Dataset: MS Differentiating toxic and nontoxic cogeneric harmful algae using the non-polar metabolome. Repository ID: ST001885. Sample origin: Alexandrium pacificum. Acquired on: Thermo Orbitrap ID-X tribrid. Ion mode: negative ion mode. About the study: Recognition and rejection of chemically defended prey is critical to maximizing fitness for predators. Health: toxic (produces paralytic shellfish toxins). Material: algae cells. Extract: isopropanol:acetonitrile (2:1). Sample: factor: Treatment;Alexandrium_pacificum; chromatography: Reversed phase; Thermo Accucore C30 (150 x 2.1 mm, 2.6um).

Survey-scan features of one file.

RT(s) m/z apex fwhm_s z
250 887.518 2.0e5 4 1
250 599.433 1.5e5 4 -
250 825.547 1.4e5 4 -
250 999.535 1.2e5 3 -
250 776.532 1.2e5 4 -
250 958.513 9.8e4 4 -
250 519.027 9.6e4 24 -
250 449.023 9.3e4 12 -
250 497.025 8.7e4 9 -
251 858.610 3.6e5 4 1
251 810.529 1.7e5 5 1
251 702.531 9.8e4 5 -
251 788.524 3.3e5 5 1
251 700.475 1.1e5 6 -
251 341.145 8.8e4 21 -
252 259.002 1.5e5 7 -
252 847.558 9.2e4 7 -
252 662.476 2.1e5 4 1
252 583.414 1.3e5 3 -
252 861.560 1.1e5 5 1
252 797.558 9.4e4 5 -
252 838.569 9.4e4 4 1
253 810.574 4.9e5 4 1
253 870.593 3.5e5 4 1
253 473.004 1.3e5 19 -
253 938.580 1.1e5 3 -
253 804.509 1.1e5 4 -
253 537.426 9.3e4 2 -
253 574.483 4.8e5 2 -
253 816.576 3.4e5 7 1
253 734.467 3.2e5 6 -
253 771.518 2.1e5 5 1
253 758.519 1.4e5 4 -
253 673.449 1.3e5 4 1
253 769.468 9.6e4 4 -
253 383.014 8.7e4 28 -
254 700.484 2.4e5 4 -
254 743.532 1.4e5 4 1
254 537.490 1.2e5 19 1
254 749.666 1.1e5 7 -
254 610.460 4.7e5 4 1
254 727.516 2.2e5 6 1
254 657.473 1.4e5 4 -
254 1015.530 1.4e5 4 1
254 637.480 9.4e4 6 -
254 667.527 8.8e4 5 -
255 701.500 2.8e5 14 -
255 779.604 2.4e5 4 1
255 945.577 2.2e5 4 1
255 767.532 2.1e5 5 1
255 735.470 1.5e5 6 -
255 748.513 1.3e5 3 -
255 649.468 1.2e5 4 -
255 747.510 1.2e5 4 -
255 337.029 1.0e5 13 -
255 717.640 1.0e5 10 -
255 646.486 9.2e4 3 -
255 743.453 9.1e4 4 -
255 823.573 9.0e4 4 -
255 496.446 8.6e4 19 -
256 535.474 5.0e5 6 1
256 495.454 3.4e5 5 -
256 465.432 2.7e5 4 -
256 248.961 2.0e5 4 -
256 631.458 1.4e5 4 -
256 758.579 1.4e5 7 1
256 724.480 1.3e5 4 1
256 815.641 1.3e5 4 1
256 821.467 5.4e5 4 1
256 1369.980 4.9e5 4 1
256 1099.665 1.3e5 3 1
256 1189.902 1.3e5 3 -
256 601.029 1.1e5 32 -
256 425.400 1.1e5 7 -
256 828.621 1.1e5 5 -
256 704.628 8.5e4 5 -
257 674.468 3.5e5 6 -
257 787.514 3.5e5 3 -
257 1397.974 2.5e5 5 1
257 819.484 2.1e5 4 1
257 691.661 1.8e5 4 -
257 1321.943 1.5e5 4 1
257 717.540 1.3e5 6 -
257 911.520 1.2e5 4 -
257 1251.943 1.1e5 3 1
257 789.510 9.9e4 3 -
257 737.630 8.9e4 11 -
257 728.605 8.5e4 4 -
257 633.582 3.5e5 10 1
257 1423.974 1.2e5 4 1
257 780.519 1.1e5 3 -
257 922.552 1.0e5 4 -
257 756.480 1.0e5 4 -
257 950.624 9.2e4 8 -
258 565.556 3.3e5 7 1
258 693.542 1.8e5 4 -
258 806.542 1.7e5 3 1
258 1333.001 2.6e5 3 1
258 1121.334 2.4e5 5 1
258 1423.053 2.0e5 3 1
